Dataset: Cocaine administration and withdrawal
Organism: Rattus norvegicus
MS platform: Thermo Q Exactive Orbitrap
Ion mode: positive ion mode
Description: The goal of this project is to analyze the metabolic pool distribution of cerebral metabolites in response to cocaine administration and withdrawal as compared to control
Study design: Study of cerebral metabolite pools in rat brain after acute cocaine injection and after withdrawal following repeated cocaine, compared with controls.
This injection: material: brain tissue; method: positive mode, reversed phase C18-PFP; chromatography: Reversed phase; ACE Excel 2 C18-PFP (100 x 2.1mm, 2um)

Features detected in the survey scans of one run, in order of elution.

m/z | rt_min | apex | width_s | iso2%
517.1 | 0.65 | 3.4e4 | 2 | -
643.8 | 0.65 | 3.3e4 | 3 | -
879.7 | 0.65 | 3.1e4 | 3 | -
981.2 | 0.65 | 3.0e4 | 3 | -
570.8 | 0.65 | 2.8e4 | 4 | -
504.7 | 0.65 | 2.7e4 | 8 | -
215.1 | 0.66 | 1.2e5 | 2 | -
231.0 | 0.66 | 1.1e5 | 1 | -
539.8 | 0.66 | 7.8e4 | 3 | -
340.9 | 0.66 | 7.3e4 | 1 | -
574.9 | 0.66 | 6.8e4 | 3 | -
581.5 | 0.66 | 6.8e4 | 2 | -
523.9 | 0.66 | 6.1e4 | 3 | -
433.7 | 0.66 | 5.9e4 | 1 | -
523.1 | 0.66 | 5.7e4 | 3 | -
876.7 | 0.66 | 5.3e4 | 2 | -
623.7 | 0.66 | 5.1e4 | 5 | -
961.5 | 0.66 | 5.0e4 | 3 | -
898.5 | 0.66 | 4.9e4 | 3 | -
977.4 | 0.66 | 4.8e4 | 4 | -
491.7 | 0.66 | 4.6e4 | 2 | -
699.8 | 0.66 | 4.0e4 | 3 | -
398.1 | 0.66 | 3.9e4 | 2 | -
653.5 | 0.66 | 3.6e4 | 3 | -
980.6 | 0.66 | 3.4e4 | 3 | -
831.8 | 0.66 | 3.3e4 | 2 | -
702.9 | 0.66 | 3.2e4 | 4 | -
935.3 | 0.66 | 3.0e4 | 4 | -
286.9 | 0.66 | 8.3e4 | 1 | -
288.0 | 0.66 | 7.1e4 | 2 | -
943.7 | 0.66 | 6.6e4 | 3 | -
412.8 | 0.66 | 4.9e4 | 3 | -
589.3 | 0.66 | 4.8e4 | 2 | -
887.8 | 0.66 | 4.3e4 | 2 | -
989.3 | 0.66 | 4.0e4 | 2 | -
245.2 | 0.66 | 3.6e4 | 3 | -
314.8 | 0.66 | 3.5e4 | 2 | -
529.0 | 0.66 | 3.1e4 | 1 | -
881.1 | 0.66 | 2.9e4 | 2 | -
130.2 | 0.67 | 1.0e5 | 2 | -
272.9 | 0.67 | 1.0e5 | 2 | -
270.0 | 0.67 | 7.6e4 | 2 | -
362.9 | 0.67 | 7.2e4 | 3 | -
305.9 | 0.67 | 5.9e4 | 2 | -
312.9 | 0.67 | 5.3e4 | 3 | -
326.8 | 0.68 | 6.4e4 | 1 | -
294.9 | 0.68 | 6.3e4 | 4 | -
291.1 | 0.68 | 5.2e4 | 1 | -
174.2 | 0.69 | 7.9e4 | 2 | -
333.1 | 0.69 | 7.7e4 | 2 | -
356.2 | 0.69 | 7.5e4 | 3 | -
112.2 | 0.69 | 3.2e4 | 1 | -
187.2 | 0.69 | 7.8e4 | 4 | -
180.2 | 0.69 | 6.4e4 | 4 | -
378.1 | 0.69 | 5.7e4 | 2 | -
374.3 | 0.69 | 5.0e4 | 4 | -
226.0 | 0.69 | 4.5e4 | 2 | -
374.8 | 0.70 | 1.2e5 | 2 | -
332.1 | 0.70 | 1.0e5 | 3 | -
349.1 | 0.70 | 9.7e4 | 2 | -
212.9 | 0.70 | 6.7e4 | 2 | -
481.9 | 0.70 | 4.3e4 | 2 | -
345.2 | 0.70 | 3.6e4 | 5 | -
320.0 | 0.70 | 3.3e4 | 2 | -
338.0 | 0.70 | 2.8e4 | 3 | -
383.8 | 0.70 | 1.0e5 | 2 | -
352.8 | 0.70 | 7.4e4 | 2 | -
464.9 | 0.70 | 7.1e4 | 2 | -
220.0 | 0.70 | 6.7e4 | 3 | -
268.1 | 0.70 | 5.6e4 | 2 | -
361.0 | 0.70 | 4.9e4 | 4 | -
247.2 | 0.70 | 4.3e4 | 8 | -
432.7 | 0.70 | 4.1e4 | 3 | -
368.9 | 0.70 | 3.4e4 | 2 | -
343.9 | 0.70 | 2.9e4 | 4 | -
245.9 | 0.70 | 2.9e4 | 2 | -
233.0 | 0.70 | 2.8e4 | 4 | -
261.1 | 0.71 | 9.4e4 | 3 | -
304.3 | 0.71 | 9.0e4 | 2 | -
159.1 | 0.71 | 8.7e4 | 3 | -
432.5 | 0.71 | 5.8e4 | 3 | -
284.0 | 0.71 | 3.9e4 | 3 | -
489.9 | 0.71 | 3.8e4 | 2 | -
636.1 | 0.71 | 3.4e4 | 3 | -
529.7 | 0.72 | 1.2e5 | 2 | -
197.1 | 0.72 | 9.3e4 | 2 | -
880.9 | 0.72 | 8.5e4 | 3 | -
522.7 | 0.72 | 8.4e4 | 2 | -
774.6 | 0.72 | 6.4e4 | 2 | -
262.1 | 0.72 | 4.1e4 | 3 | -
179.1 | 0.72 | 3.0e4 | 3 | -
620.4 | 0.72 | 2.8e4 | 2 | -
538.7 | 0.73 | 1.0e5 | 3 | -
282.1 | 0.73 | 7.0e4 | 2 | -
796.7 | 0.73 | 5.0e4 | 3 | -
455.0 | 0.73 | 3.8e4 | 3 | -
403.0 | 0.73 | 3.4e4 | 3 | -
266.1 | 0.73 | 3.0e4 | 5 | -
954.4 | 0.73 | 2.8e4 | 2 | -
175.2 | 0.73 | 1.2e5 | 2 | -
701.8 | 0.73 | 9.6e4 | 3 | 9
196.0 | 0.73 | 8.2e4 | 3 | -
446.0 | 0.73 | 6.9e4 | 2 | -
328.1 | 0.73 | 6.0e4 | 3 | -
880.0 | 0.73 | 5.9e4 | 2 | -
666.9 | 0.73 | 5.9e4 | 3 | -
698.9 | 0.73 | 5.4e4 | 2 | -
282.8 | 0.73 | 5.0e4 | 3 | -
787.7 | 0.73 | 4.2e4 | 1 | -
272.2 | 0.73 | 4.1e4 | 2 | -
264.9 | 0.73 | 4.0e4 | 2 | -
643.7 | 0.73 | 3.6e4 | 3 | -
786.8 | 0.73 | 3.2e4 | 2 | -
434.8 | 0.73 | 2.9e4 | 3 | -
123.2 | 0.73 | 2.9e4 | 4 | -
537.9 | 0.73 | 2.8e4 | 2 | -
270.9 | 0.73 | 2.7e4 | 6 | -
684.1 | 0.74 | 1.1e5 | 3 | -
342.2 | 0.74 | 6.3e4 | 3 | -
666.7 | 0.74 | 4.7e4 | 3 | -
701.0 | 0.74 | 3.8e4 | 4 | -
698.0 | 0.74 | 3.6e4 | 2 | -
798.1 | 0.74 | 2.7e4 | 3 | -
176.1 | 0.75 | 7.5e4 | 3 | -
207.1 | 0.75 | 7.0e4 | 2 | -
612.4 | 0.75 | 4.5e4 | 3 | -
157.1 | 0.75 | 3.2e4 | 15 | -
303.0 | 0.75 | 3.1e4 | 3 | -
288.0 | 0.75 | 7.6e4 | 3 | -
337.0 | 0.75 | 7.0e4 | 3 | -
213.9 | 0.75 | 6.5e4 | 3 | -
799.5 | 0.75 | 5.2e4 | 2 | -
457.4 | 0.75 | 4.4e4 | 6 | -
239.2 | 0.75 | 3.2e4 | 3 | -
230.3 | 0.76 | 7.2e4 | 3 | -
126.0 | 0.76 | 6.4e4 | 5 | -
846.8 | 0.76 | 4.7e4 | 2 | 23
620.1 | 0.76 | 3.5e4 | 2 | -
417.0 | 0.76 | 2.7e4 | 3 | -
944.7 | 0.77 | 5.0e4 | 2 | -
619.9 | 0.77 | 3.8e4 | 3 | -
863.8 | 0.77 | 3.0e4 | 3 | 27
774.2 | 0.77 | 2.6e4 | 3 | -
190.1 | 0.78 | 1.1e5 | 3 | -
676.8 | 0.78 | 6.6e4 | 4 | -
161.2 | 0.78 | 6.6e4 | 3 | -
238.1 | 0.78 | 5.7e4 | 8 | -
301.9 | 0.78 | 1.2e5 | 4 | -
137.2 | 0.78 | 3.8e4 | 4 | -
235.2 | 0.79 | 5.8e4 | 3 | -
266.1 | 0.79 | 5.2e4 | 2 | -
276.2 | 0.79 | 3.1e4 | 6 | -
596.9 | 0.79 | 3.0e4 | 3 | -
606.8 | 0.80 | 7.0e4 | 2 | 12
426.9 | 0.80 | 6.5e4 | 2 | -
525.0 | 0.80 | 4.2e4 | 2 | -
555.6 | 0.80 | 3.4e4 | 2 | -
525.7 | 0.80 | 1.1e5 | 2 | 10
775.1 | 0.80 | 5.8e4 | 2 | -
428.0 | 0.80 | 4.5e4 | 2 | -
101.2 | 0.80 | 4.2e4 | 12 | -
369.8 | 0.80 | 3.6e4 | 4 | -
805.8 | 0.80 | 2.8e4 | 5 | 15
114.2 | 0.81 | 8.4e4 | 12 | -
856.3 | 0.81 | 6.7e4 | 3 | -
775.8 | 0.82 | 9.4e4 | 3 | 10
428.7 | 0.82 | 8.8e4 | 2 | -
603.8 | 0.82 | 4.7e4 | 6 | -
678.9 | 0.82 | 9.0e4 | 2 | 8
485.9 | 0.82 | 5.0e4 | 5 | -
990.7 | 0.82 | 4.5e4 | 2 | -
325.0 | 0.83 | 7.2e4 | 2 | -
311.2 | 0.83 | 3.0e4 | 4 | -
577.7 | 0.83 | 2.6e4 | 2 | -
503.8 | 0.84 | 8.0e4 | 3 | -
360.1 | 0.84 | 5.6e4 | 2 | -
306.1 | 0.85 | 3.0e4 | 2 | -
577.2 | 0.85 | 2.8e4 | 3 | -
123.1 | 0.85 | 7.6e4 | 2 | -
189.1 | 0.85 | 3.4e4 | 2 | -
212.2 | 0.86 | 7.2e4 | 2 | -
182.0 | 0.87 | 3.9e4 | 10 | -
295.1 | 0.87 | 1.1e5 | 2 | 10
168.2 | 0.87 | 1.1e5 | 3 | -
196.1 | 0.87 | 3.2e4 | 3 | -
130.2 | 0.88 | 7.4e4 | 3 | -
134.3 | 0.88 | 4.6e4 | 4 | -
129.2 | 0.89 | 1.2e5 | 2 | -
683.3 | 0.89 | 8.3e4 | 3 | -
764.3 | 0.89 | 7.0e4 | 1 | -
351.2 | 0.89 | 6.0e4 | 3 | -
322.0 | 0.89 | 3.1e4 | 3 | -
413.6 | 0.89 | 2.9e4 | 2 | -
251.2 | 0.89 | 2.7e4 | 3 | -
666.1 | 0.90 | 1.2e5 | 3 | -
648.8 | 0.90 | 5.6e4 | 3 | 15
853.6 | 0.90 | 3.0e4 | 3 | 23
764.8 | 0.90 | 8.1e4 | 3 | 11
180.2 | 0.90 | 5.6e4 | 11 | -
267.1 | 0.91 | 7.4e4 | 2 | -
